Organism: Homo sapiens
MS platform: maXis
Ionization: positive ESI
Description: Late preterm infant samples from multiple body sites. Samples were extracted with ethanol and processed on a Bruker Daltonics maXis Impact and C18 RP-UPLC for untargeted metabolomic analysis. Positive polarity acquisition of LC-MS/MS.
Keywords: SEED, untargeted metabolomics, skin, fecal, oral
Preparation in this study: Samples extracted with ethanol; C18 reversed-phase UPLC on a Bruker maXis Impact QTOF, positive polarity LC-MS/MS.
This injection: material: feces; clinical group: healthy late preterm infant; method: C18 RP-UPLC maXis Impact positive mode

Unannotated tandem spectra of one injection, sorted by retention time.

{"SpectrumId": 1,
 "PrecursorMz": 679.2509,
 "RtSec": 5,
 "moz": [337.104, 338.109, 339.106, 365.044, 365.136, 366.137, 367.143],
 "relInt": [551, 152, 20, 21, 999, 238, 38]}

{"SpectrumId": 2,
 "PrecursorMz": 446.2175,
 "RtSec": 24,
 "moz": [86.097, 87.100, 121.064, 130.050, 132.102, 133.105, 149.060, 150.062, 164.110, 223.102, 230.111, 231.101],
 "relInt": [437, 32, 17, 26, 999, 64, 135, 20, 17, 16, 41, 20]}

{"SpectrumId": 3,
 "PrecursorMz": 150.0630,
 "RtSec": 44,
 "moz": [77.039, 95.050, 99.002, 105.035, 106.041, 150.064],
 "relInt": [202, 274, 35, 999, 72, 45]}

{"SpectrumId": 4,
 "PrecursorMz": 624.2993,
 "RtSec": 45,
 "moz": [261.162, 378.203, 379.207, 392.193, 393.972, 408.215, 413.977, 415.973, 426.224, 444.234, 455.989, 475.993, 477.989, 540.005, 541.010, 558.017, 588.279, 622.030],
 "relInt": [13, 92, 24, 22, 19, 14, 15, 15, 19, 13, 12, 25, 38, 102, 13, 36, 26, 999]}

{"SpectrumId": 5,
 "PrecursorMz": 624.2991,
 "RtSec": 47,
 "moz": [187.107, 230.139, 300.192, 378.202, 379.206, 392.192, 393.972, 408.213, 426.224, 455.989, 475.993, 477.989, 540.006, 558.019, 588.277, 589.285, 606.286, 622.030],
 "relInt": [22, 27, 16, 124, 25, 37, 19, 26, 28, 22, 23, 45, 100, 35, 48, 17, 19, 999]}

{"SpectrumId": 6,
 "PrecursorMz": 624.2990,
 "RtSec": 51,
 "moz": [187.107, 230.139, 300.193, 378.202, 379.205, 392.193, 408.214, 426.225, 444.235, 475.995, 477.989, 540.006, 558.016, 588.278, 589.280, 606.288, 622.030, 624.298],
 "relInt": [40, 58, 27, 167, 39, 56, 45, 39, 33, 26, 42, 124, 37, 92, 31, 34, 999, 24]}

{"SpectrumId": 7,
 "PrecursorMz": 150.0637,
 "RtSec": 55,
 "moz": [77.039, 95.049, 105.035, 106.039, 120.058],
 "relInt": [154, 250, 999, 70, 28]}

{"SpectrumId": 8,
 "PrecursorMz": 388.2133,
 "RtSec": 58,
 "moz": [86.098, 116.071, 130.067, 130.086, 149.060, 163.080, 164.108, 175.086, 194.117, 197.010, 203.083, 212.124, 230.138, 242.099, 245.090, 307.164, 355.188, 373.206],
 "relInt": [37, 62, 46, 58, 50, 57, 64, 152, 38, 42, 124, 93, 999, 49, 85, 138, 157, 70]}

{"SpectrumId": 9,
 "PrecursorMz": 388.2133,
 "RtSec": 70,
 "moz": [86.096, 105.035, 112.041, 116.071, 164.108, 184.099, 194.117, 212.104, 212.130, 215.023, 229.155, 230.139, 231.139, 242.098, 248.147, 307.166, 355.186, 373.200],
 "relInt": [25, 32, 31, 52, 60, 25, 52, 26, 135, 56, 36, 999, 50, 33, 58, 191, 220, 103]}

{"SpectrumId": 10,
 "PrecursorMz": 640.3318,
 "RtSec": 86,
 "moz": [164.106, 194.119, 227.176, 277.191, 278.197, 281.153, 305.187, 306.188, 307.200, 311.163, 317.193, 335.197, 376.227, 394.235, 395.239, 406.240, 424.242, 425.248],
 "relInt": [123, 133, 89, 545, 109, 75, 285, 56, 160, 65, 51, 97, 67, 999, 323, 71, 290, 102]}

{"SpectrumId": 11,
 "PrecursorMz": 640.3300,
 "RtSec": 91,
 "moz": [164.107, 196.133, 199.179, 227.175, 230.141, 277.191, 278.194, 281.151, 305.186, 307.202, 308.204, 335.195, 392.190, 394.236, 395.237, 406.237, 424.243, 425.250],
 "relInt": [126, 88, 53, 61, 57, 569, 94, 82, 280, 128, 49, 75, 58, 999, 238, 96, 243, 97]}

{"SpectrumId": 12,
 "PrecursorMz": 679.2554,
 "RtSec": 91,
 "moz": [212.128, 230.140, 243.101, 277.185, 279.206, 305.183, 325.141, 337.105, 338.109, 339.107, 365.138, 366.083, 366.141, 367.144, 391.089, 438.224, 450.229, 468.234],
 "relInt": [20, 15, 11, 17, 10, 18, 12, 492, 91, 17, 999, 15, 195, 45, 12, 86, 26, 33]}

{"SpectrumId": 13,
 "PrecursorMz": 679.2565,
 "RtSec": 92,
 "moz": [139.043, 230.144, 243.100, 277.192, 325.140, 337.106, 338.111, 339.111, 365.016, 365.138, 366.140, 367.143, 438.225, 468.236, 504.253],
 "relInt": [12, 12, 16, 22, 18, 525, 99, 18, 11, 999, 215, 31, 66, 25, 10]}

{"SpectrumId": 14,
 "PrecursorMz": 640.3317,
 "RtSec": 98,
 "moz": [164.108, 194.118, 196.134, 227.176, 230.140, 277.192, 278.196, 281.149, 305.186, 307.202, 335.197, 392.193, 394.235, 395.238, 406.234, 424.245, 425.248, 460.266],
 "relInt": [124, 150, 276, 106, 193, 636, 122, 106, 281, 233, 132, 121, 999, 269, 216, 559, 151, 104]}

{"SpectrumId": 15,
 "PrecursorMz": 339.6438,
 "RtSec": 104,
 "moz": [86.098, 105.034, 128.107, 149.013, 158.998, 163.075, 197.015, 259.108, 277.114, 279.036, 337.106, 338.110],
 "relInt": [52, 575, 51, 52, 91, 496, 48, 54, 48, 77, 999, 304]}

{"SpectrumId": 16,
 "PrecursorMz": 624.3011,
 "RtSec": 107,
 "moz": [235.144, 263.139, 378.202, 393.970, 413.974, 415.974, 455.988, 475.996, 477.990, 540.008, 541.009, 558.019, 622.031],
 "relInt": [27, 23, 22, 15, 11, 13, 17, 17, 40, 101, 12, 32, 999]}

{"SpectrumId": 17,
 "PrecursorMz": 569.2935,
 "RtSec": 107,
 "moz": [86.099, 164.107, 196.133, 210.114, 212.126, 230.137, 245.186, 277.204, 323.197, 324.198, 353.205, 366.145, 371.217, 372.223, 389.227, 390.232, 533.275, 551.289],
 "relInt": [39, 185, 121, 52, 59, 43, 87, 37, 999, 99, 147, 33, 167, 60, 180, 32, 74, 65]}

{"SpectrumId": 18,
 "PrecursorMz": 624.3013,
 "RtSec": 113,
 "moz": [235.145, 263.141, 265.156, 283.164, 293.150, 331.955, 378.203, 393.973, 408.215, 413.975, 415.974, 455.988, 475.992, 477.992, 540.008, 541.009, 558.020, 622.032],
 "relInt": [57, 63, 22, 15, 15, 12, 53, 24, 15, 16, 14, 17, 25, 43, 105, 11, 36, 999]}

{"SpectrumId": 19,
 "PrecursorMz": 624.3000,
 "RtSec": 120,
 "moz": [116.072, 235.145, 263.140, 264.144, 265.155, 283.165, 293.152, 301.178, 378.205, 379.206, 390.204, 408.216, 455.989, 475.993, 477.989, 540.008, 558.019, 622.032],
 "relInt": [24, 96, 112, 20, 32, 19, 37, 18, 100, 20, 17, 33, 18, 23, 38, 115, 35, 999]}

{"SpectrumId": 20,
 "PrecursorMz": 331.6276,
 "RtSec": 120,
 "moz": [105.034, 106.037, 116.074, 149.060, 150.063, 197.014, 215.022],
 "relInt": [216, 12, 10, 999, 102, 13, 20]}

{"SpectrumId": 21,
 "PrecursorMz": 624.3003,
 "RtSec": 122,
 "moz": [116.071, 154.087, 235.145, 237.160, 263.140, 265.156, 283.166, 293.150, 301.176, 378.204, 379.207, 393.973, 408.215, 475.994, 477.992, 540.009, 558.019, 622.032],
 "relInt": [25, 21, 91, 18, 108, 34, 26, 41, 19, 97, 22, 17, 33, 22, 39, 108, 28, 999]}

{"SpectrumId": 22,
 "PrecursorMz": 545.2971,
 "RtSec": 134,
 "moz": [86.096, 133.061, 159.076, 185.128, 187.070, 229.122, 230.122, 233.081, 246.148, 255.141, 272.159, 300.155, 301.160, 337.106, 338.112, 367.233, 385.249, 545.293],
 "relInt": [220, 127, 109, 70, 155, 370, 70, 184, 138, 98, 162, 274, 98, 999, 138, 72, 113, 164]}

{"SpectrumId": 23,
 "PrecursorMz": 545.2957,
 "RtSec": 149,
 "moz": [86.098, 133.062, 157.135, 185.128, 187.072, 201.123, 229.119, 230.125, 233.080, 246.148, 272.166, 300.156, 301.159, 337.106, 338.109, 385.248, 386.254, 545.294],
 "relInt": [288, 179, 176, 76, 83, 201, 933, 128, 159, 151, 76, 741, 85, 999, 173, 102, 50, 145]}

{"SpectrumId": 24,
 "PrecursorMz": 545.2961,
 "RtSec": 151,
 "moz": [86.097, 133.061, 157.136, 159.075, 187.072, 201.122, 213.124, 229.120, 230.120, 233.081, 246.145, 272.160, 300.157, 301.151, 337.107, 338.110, 385.245, 545.295],
 "relInt": [183, 75, 67, 43, 108, 91, 52, 345, 48, 153, 74, 47, 370, 47, 999, 116, 78, 58]}

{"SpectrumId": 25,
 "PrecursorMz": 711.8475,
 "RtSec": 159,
 "moz": [129.103, 182.119, 199.109, 227.104, 279.135, 302.136, 303.139, 307.129, 436.174, 500.240, 588.798, 589.301, 589.800, 603.805, 604.307, 604.807, 612.807, 621.815],
 "relInt": [180, 178, 157, 179, 128, 951, 140, 141, 153, 146, 999, 669, 240, 531, 368, 122, 129, 199]}

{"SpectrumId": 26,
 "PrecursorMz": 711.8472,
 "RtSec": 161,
 "moz": [129.103, 199.109, 227.104, 279.137, 302.136, 303.138, 337.140, 436.173, 500.238, 588.797, 589.302, 589.798, 594.802, 603.801, 604.307, 604.807, 621.818, 622.317],
 "relInt": [116, 107, 129, 145, 830, 148, 110, 174, 136, 999, 665, 134, 140, 454, 309, 158, 157, 130]}

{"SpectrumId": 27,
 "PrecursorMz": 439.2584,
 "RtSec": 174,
 "moz": [86.094, 129.105, 136.077, 149.058, 152.072, 153.076, 154.088, 181.103, 215.027, 237.160, 238.163, 259.137, 265.156, 266.158, 267.173, 293.150, 368.221, 439.260],
 "relInt": [36, 55, 34, 42, 999, 105, 74, 43, 34, 410, 64, 44, 460, 114, 40, 35, 72, 244]}

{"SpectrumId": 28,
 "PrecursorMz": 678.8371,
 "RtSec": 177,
 "moz": [163.076, 213.126, 243.102, 259.092, 337.107, 338.111, 365.138, 366.143, 367.143],
 "relInt": [14, 12, 12, 10, 453, 87, 999, 183, 31]}

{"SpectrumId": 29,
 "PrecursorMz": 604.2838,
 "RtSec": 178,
 "moz": [164.109, 196.135, 217.120, 230.145, 244.096, 245.109, 273.107, 279.176, 337.107, 357.184, 358.185, 365.139, 387.194, 405.207, 406.209, 423.215, 567.260, 585.270],
 "relInt": [164, 433, 281, 164, 116, 81, 199, 225, 140, 999, 235, 77, 243, 339, 76, 164, 128, 81]}

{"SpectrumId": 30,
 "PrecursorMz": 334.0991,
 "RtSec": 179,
 "moz": [86.098, 105.034, 106.038, 149.061, 150.064, 173.130, 197.014, 215.026, 231.058, 249.068],
 "relInt": [24, 278, 23, 999, 74, 27, 11, 14, 21, 21]}

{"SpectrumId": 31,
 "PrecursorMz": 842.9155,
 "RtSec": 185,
 "moz": [182.119, 227.103, 302.137, 313.157, 341.153, 343.169, 353.150, 371.164, 500.241, 719.868, 720.368, 720.871, 721.369, 725.862, 734.872, 735.375, 735.881, 736.377],
 "relInt": [148, 162, 843, 353, 328, 218, 246, 277, 263, 999, 884, 402, 150, 200, 869, 844, 345, 173]}

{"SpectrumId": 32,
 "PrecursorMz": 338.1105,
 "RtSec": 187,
 "moz": [98.980, 130.067, 144.082, 158.997, 170.060, 261.077, 338.110],
 "relInt": [217, 450, 551, 199, 273, 326, 999]}

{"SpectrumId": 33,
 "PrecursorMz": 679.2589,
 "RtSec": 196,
 "moz": [230.140, 277.193, 305.188, 307.203, 337.026, 337.108, 338.110, 339.113, 365.139, 366.144, 367.143, 436.286, 466.296],
 "relInt": [16, 13, 19, 10, 11, 519, 94, 16, 999, 209, 37, 47, 38]}

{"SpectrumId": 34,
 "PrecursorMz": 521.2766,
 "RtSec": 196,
 "moz": [107.061, 134.072, 136.078, 156.082, 174.094, 183.092, 190.101, 200.084, 207.113, 217.111, 245.103, 247.157, 293.163, 294.167, 335.172, 342.181, 362.185, 521.277],
 "relInt": [265, 999, 101, 561, 122, 127, 130, 121, 102, 200, 216, 139, 976, 176, 157, 155, 526, 771]}

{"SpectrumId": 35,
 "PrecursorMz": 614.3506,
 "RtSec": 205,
 "moz": [170.061, 245.071, 263.081, 267.158, 298.128, 301.099, 319.108, 320.111, 337.111, 338.211, 409.244, 614.351],
 "relInt": [72, 108, 215, 79, 47, 297, 999, 92, 139, 150, 58, 953]}

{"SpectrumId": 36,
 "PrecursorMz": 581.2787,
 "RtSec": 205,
 "moz": [205.099, 261.042, 265.145, 267.056, 267.159, 268.163, 269.141, 269.165, 317.067, 318.184, 319.108, 321.175, 337.108, 338.115],
 "relInt": [13, 22, 27, 13, 999, 108, 14, 11, 39, 11, 23, 11, 110, 26]}

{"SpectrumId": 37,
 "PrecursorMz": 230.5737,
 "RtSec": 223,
 "moz": [77.040, 95.051, 105.035, 106.038, 117.003, 119.003, 137.012, 149.061, 150.064, 160.993, 163.028, 179.003, 180.006, 181.039, 197.014, 198.018, 215.025, 216.030],
 "relInt": [86, 125, 999, 85, 37, 30, 35, 435, 59, 165, 73, 311, 36, 43, 630, 68, 973, 79]}

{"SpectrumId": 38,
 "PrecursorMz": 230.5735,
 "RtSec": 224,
 "moz": [77.040, 95.049, 105.035, 106.039, 117.003, 119.003, 137.012, 149.062, 150.066, 160.993, 163.032, 179.003, 197.014, 198.017, 215.024, 216.029, 217.025, 219.020],
 "relInt": [69, 113, 999, 121, 28, 28, 22, 513, 61, 125, 46, 272, 560, 30, 807, 60, 24, 30]}

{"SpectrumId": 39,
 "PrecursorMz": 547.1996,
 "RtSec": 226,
 "moz": [169.099, 181.051, 233.080, 234.085, 337.108, 338.110, 339.112],
 "relInt": [13, 17, 131, 15, 999, 233, 25]}

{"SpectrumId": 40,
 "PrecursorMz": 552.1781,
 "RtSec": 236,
 "moz": [263.083, 264.086, 265.091, 281.095, 282.099, 291.080, 309.089, 310.092, 337.109, 338.115, 339.115, 374.115, 392.129, 393.130, 394.132, 420.126, 421.127, 552.175],
 "relInt": [406, 59, 27, 339, 77, 213, 999, 99, 44, 55, 32, 37, 766, 162, 31, 120, 26, 44]}

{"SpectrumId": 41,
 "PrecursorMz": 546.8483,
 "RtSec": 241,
 "moz": [89.060, 133.086, 147.063, 149.059, 175.103, 177.112, 220.097, 233.080, 289.169, 337.107, 338.113, 529.224],
 "relInt": [24, 32, 19, 19, 21, 22, 41, 104, 48, 999, 208, 22]}

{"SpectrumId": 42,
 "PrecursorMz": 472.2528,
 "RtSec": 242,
 "moz": [70.068, 72.084, 105.035, 112.114, 130.064, 159.093, 199.108, 214.119, 215.024, 227.101, 239.118, 271.142, 287.143, 289.089, 299.142, 300.148, 301.147, 338.111],
 "relInt": [60, 47, 44, 45, 73, 173, 53, 41, 53, 79, 50, 65, 72, 42, 999, 150, 50, 42]}

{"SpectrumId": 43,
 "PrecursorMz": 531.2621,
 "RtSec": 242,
 "moz": [147.115, 149.061, 157.103, 199.026, 267.050, 269.193, 285.069, 335.240, 337.097, 355.099, 355.229, 356.231, 531.264],
 "relInt": [76, 147, 67, 86, 55, 55, 84, 65, 76, 122, 588, 168, 999]}

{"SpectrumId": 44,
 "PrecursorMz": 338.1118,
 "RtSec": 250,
 "moz": [105.034, 149.015, 149.061, 167.024, 197.016, 215.022, 338.110],
 "relInt": [225, 163, 168, 153, 128, 264, 999]}

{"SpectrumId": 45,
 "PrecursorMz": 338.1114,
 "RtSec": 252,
 "moz": [105.035, 149.059, 178.121, 215.026, 338.112],
 "relInt": [231, 111, 115, 244, 999]}

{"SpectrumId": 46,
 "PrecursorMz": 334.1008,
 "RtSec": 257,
 "moz": [95.052, 105.035, 106.038, 149.061, 150.065, 215.025],
 "relInt": [12, 250, 24, 999, 105, 11]}

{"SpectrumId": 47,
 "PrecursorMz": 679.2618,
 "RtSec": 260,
 "moz": [144.082, 183.094, 337.107, 338.112, 339.115, 342.181, 343.189, 359.143, 365.140, 366.143, 367.151, 462.270, 480.284, 660.343],
 "relInt": [16, 13, 480, 106, 12, 15, 21, 10, 999, 202, 26, 21, 14, 12]}

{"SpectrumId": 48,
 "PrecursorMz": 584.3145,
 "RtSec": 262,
 "moz": [156.083, 157.084, 158.098, 183.093, 194.122, 239.116, 267.163, 281.152, 291.135, 308.163, 337.111, 342.186, 398.213, 399.215, 581.235, 581.367, 582.242, 584.317],
 "relInt": [999, 156, 84, 66, 64, 90, 65, 146, 293, 50, 43, 184, 411, 98, 84, 57, 73, 71]}

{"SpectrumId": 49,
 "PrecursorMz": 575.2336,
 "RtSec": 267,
 "moz": [261.111, 262.116, 337.109, 338.112, 339.113, 365.139, 366.139],
 "relInt": [305, 33, 999, 234, 27, 48, 13]}

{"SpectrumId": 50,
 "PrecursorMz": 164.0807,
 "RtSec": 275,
 "moz": [77.040, 84.962, 95.050, 105.036, 106.047],
 "relInt": [173, 89, 271, 999, 44]}

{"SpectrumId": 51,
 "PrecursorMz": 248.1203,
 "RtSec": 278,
 "moz": [105.036, 112.993, 131.003, 149.014, 151.029, 160.992, 167.022, 179.003, 189.044, 191.061, 197.014, 201.081, 207.057, 215.025, 219.093, 233.035, 237.104, 246.246],
 "relInt": [422, 176, 392, 285, 129, 186, 110, 380, 99, 175, 578, 98, 108, 999, 163, 101, 394, 183]}

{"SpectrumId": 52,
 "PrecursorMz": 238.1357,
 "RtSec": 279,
 "moz": [77.039, 84.015, 93.022, 95.051, 98.977, 99.020, 100.992, 105.035, 106.039, 112.028, 112.993, 131.003, 149.014, 163.077, 167.025, 201.082, 219.093, 223.052],
 "relInt": [42, 32, 90, 59, 38, 16, 16, 999, 72, 37, 30, 217, 274, 151, 125, 33, 65, 47]}

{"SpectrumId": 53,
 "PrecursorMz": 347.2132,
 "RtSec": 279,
 "moz": [99.022, 105.035, 112.029, 112.992, 121.034, 127.113, 131.002, 149.014, 167.024, 175.082, 184.085, 219.093, 223.052, 237.103, 238.109, 238.135, 275.120, 293.131],
 "relInt": [112, 116, 999, 84, 266, 108, 332, 616, 498, 451, 74, 167, 712, 617, 82, 193, 205, 475]}

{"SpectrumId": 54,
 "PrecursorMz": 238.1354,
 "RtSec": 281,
 "moz": [95.051, 105.035, 106.037, 123.046, 131.002, 149.012, 163.076, 219.096],
 "relInt": [81, 999, 145, 55, 137, 159, 208, 65]}

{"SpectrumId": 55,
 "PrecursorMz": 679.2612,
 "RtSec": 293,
 "moz": [299.143, 337.109, 338.113, 365.067, 365.141, 366.144, 367.143, 367.210, 471.196],
 "relInt": [12, 543, 114, 16, 999, 244, 25, 11, 39]}

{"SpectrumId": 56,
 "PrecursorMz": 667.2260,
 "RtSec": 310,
 "moz": [313.155, 337.109, 338.112, 349.200, 351.128, 352.994, 353.104, 354.108, 355.112, 371.180, 622.041],
 "relInt": [13, 500, 122, 14, 16, 20, 999, 210, 45, 21, 70]}

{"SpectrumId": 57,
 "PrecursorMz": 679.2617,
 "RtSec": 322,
 "moz": [243.100, 337.109, 338.112, 365.083, 365.141, 366.144, 367.143, 383.181, 391.091],
 "relInt": [14, 524, 82, 32, 999, 213, 18, 25, 10]}

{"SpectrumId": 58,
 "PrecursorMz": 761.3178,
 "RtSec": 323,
 "moz": [287.140, 299.079, 299.143, 300.146, 301.150, 337.106, 445.236, 475.088, 475.178, 476.181, 477.182, 583.268],
 "relInt": [25, 25, 999, 159, 15, 18, 20, 12, 380, 149, 15, 22]}

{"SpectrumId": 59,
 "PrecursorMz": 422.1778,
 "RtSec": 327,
 "moz": [131.004, 162.982, 180.991, 206.085, 247.092, 263.012, 263.085, 264.088, 281.095, 282.100, 290.097, 291.081, 292.083, 309.091, 310.098, 376.172, 422.176],
 "relInt": [23, 26, 61, 71, 24, 19, 999, 152, 388, 91, 25, 39, 24, 335, 40, 20, 148]}

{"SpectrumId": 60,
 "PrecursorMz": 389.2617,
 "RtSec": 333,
 "moz": [85.103, 93.022, 99.022, 112.030, 121.035, 131.003, 149.014, 155.146, 167.025, 189.099, 223.052, 224.055, 229.115, 247.125, 265.136, 266.168, 303.151, 321.163],
 "relInt": [64, 60, 54, 999, 393, 349, 540, 114, 320, 619, 824, 61, 84, 239, 315, 291, 248, 421]}

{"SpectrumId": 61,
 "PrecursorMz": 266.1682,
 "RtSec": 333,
 "moz": [84.017, 93.022, 98.977, 99.022, 112.030, 112.993, 119.003, 121.036, 131.004, 134.998, 149.014, 150.018, 167.025, 211.103, 223.052, 229.114, 247.124, 248.129],
 "relInt": [79, 251, 77, 105, 391, 96, 55, 92, 866, 68, 999, 51, 527, 74, 340, 201, 605, 70]}

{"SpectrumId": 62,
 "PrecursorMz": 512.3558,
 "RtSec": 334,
 "moz": [112.030, 121.035, 131.003, 149.014, 155.146, 167.025, 189.099, 190.101, 198.104, 223.052, 247.126, 265.136, 266.168, 267.169, 269.176, 303.154, 321.163, 377.189],
 "relInt": [467, 146, 35, 70, 85, 50, 999, 38, 39, 313, 34, 56, 996, 56, 429, 159, 263, 35]}

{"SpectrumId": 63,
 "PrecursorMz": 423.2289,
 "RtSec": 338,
 "moz": [105.035, 149.061, 152.998, 179.004, 180.992, 197.015, 215.027, 223.066, 229.182, 265.134, 267.057, 271.053, 285.069, 286.075, 300.135, 371.087, 389.093, 421.195],
 "relInt": [649, 80, 81, 98, 94, 299, 389, 329, 80, 128, 447, 73, 713, 87, 999, 207, 219, 142]}

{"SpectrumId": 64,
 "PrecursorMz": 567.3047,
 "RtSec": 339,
 "moz": [131.003, 211.103, 229.114, 247.125, 248.129, 265.135, 266.137, 283.147, 285.143, 303.151, 304.156, 321.163, 322.166, 339.131, 357.140, 457.291, 475.301, 476.304],
 "relInt": [73, 90, 248, 723, 77, 999, 140, 106, 315, 716, 100, 490, 71, 241, 125, 247, 240, 71]}

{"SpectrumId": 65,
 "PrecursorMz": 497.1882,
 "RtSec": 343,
 "moz": [129.054, 163.078, 179.004, 215.024, 233.081, 269.031, 277.073, 285.069, 303.031, 337.105, 381.099, 497.185],
 "relInt": [65, 72, 45, 51, 231, 46, 201, 58, 47, 64, 183, 999]}

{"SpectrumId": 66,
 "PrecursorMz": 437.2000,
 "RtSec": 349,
 "moz": [149.061, 163.080, 197.012, 215.025, 285.070, 303.125, 369.197, 399.081, 435.278, 437.201],
 "relInt": [93, 53, 52, 122, 74, 65, 56, 63, 54, 999]}

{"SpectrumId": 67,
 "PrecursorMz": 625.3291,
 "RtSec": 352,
 "moz": [289.946, 331.958, 393.977, 413.984, 415.977, 455.993, 476.000, 477.997, 478.997, 540.014, 541.013, 558.026, 622.039, 623.042, 625.330],
 "relInt": [11, 13, 21, 23, 16, 21, 33, 46, 10, 103, 16, 33, 999, 269, 31]}

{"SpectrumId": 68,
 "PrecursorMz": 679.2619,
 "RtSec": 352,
 "moz": [163.078, 243.106, 337.046, 337.109, 338.111, 339.112, 365.141, 366.144, 367.152, 493.256, 501.367, 677.453],
 "relInt": [11, 13, 10, 516, 111, 15, 999, 197, 22, 10, 10, 13]}

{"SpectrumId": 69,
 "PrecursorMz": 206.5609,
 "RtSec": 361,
 "moz": [56.968, 77.042, 78.045, 95.052, 105.036, 106.048, 117.001, 149.061, 150.987, 160.994, 165.996, 168.995, 179.005, 180.010, 197.015, 198.019, 201.014, 202.016],
 "relInt": [43, 81, 26, 201, 999, 46, 76, 28, 73, 92, 37, 26, 313, 34, 772, 43, 25, 24]}

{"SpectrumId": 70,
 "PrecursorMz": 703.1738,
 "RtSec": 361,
 "moz": [149.062, 197.014, 215.025, 267.058, 285.069, 371.088, 389.053, 390.055, 391.050, 407.064, 408.067, 409.061, 410.063, 411.060, 425.076, 430.080],
 "relInt": [48, 13, 23, 30, 48, 27, 168, 31, 48, 999, 212, 321, 51, 14, 32, 16]}

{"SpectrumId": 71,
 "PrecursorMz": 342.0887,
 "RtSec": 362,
 "moz": [77.041, 95.050, 105.036, 106.039, 149.062, 150.063, 150.986, 163.078, 168.997, 194.977, 195.013, 212.988, 220.995, 230.998, 239.004, 257.016, 265.015, 283.032],
 "relInt": [36, 63, 999, 68, 586, 43, 166, 177, 92, 48, 90, 158, 42, 73, 181, 45, 61, 267]}

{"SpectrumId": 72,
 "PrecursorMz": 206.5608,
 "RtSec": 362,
 "moz": [56.969, 77.042, 95.051, 105.036, 106.041, 117.004, 150.987, 160.994, 168.996, 179.005, 180.008, 197.016, 198.018],
 "relInt": [43, 91, 301, 999, 115, 61, 118, 181, 54, 373, 36, 651, 36]}

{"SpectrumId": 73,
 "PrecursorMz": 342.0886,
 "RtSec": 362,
 "moz": [77.041, 95.052, 105.036, 106.038, 149.062, 150.066, 150.987, 163.078, 164.081, 168.997, 177.003, 194.978, 195.014, 212.987, 230.998, 239.004, 265.019, 283.030],
 "relInt": [47, 70, 999, 95, 547, 52, 144, 284, 29, 56, 50, 34, 62, 98, 55, 171, 42, 196]}

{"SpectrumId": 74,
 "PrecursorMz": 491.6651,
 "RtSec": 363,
 "moz": [105.035, 106.039, 149.062, 150.065, 179.004, 197.016, 215.027, 267.059, 273.081, 285.070, 334.103, 335.105, 345.071, 371.087, 372.091, 389.098, 475.115, 476.118],
 "relInt": [414, 30, 675, 74, 36, 66, 122, 64, 26, 104, 999, 127, 34, 124, 27, 93, 264, 90]}
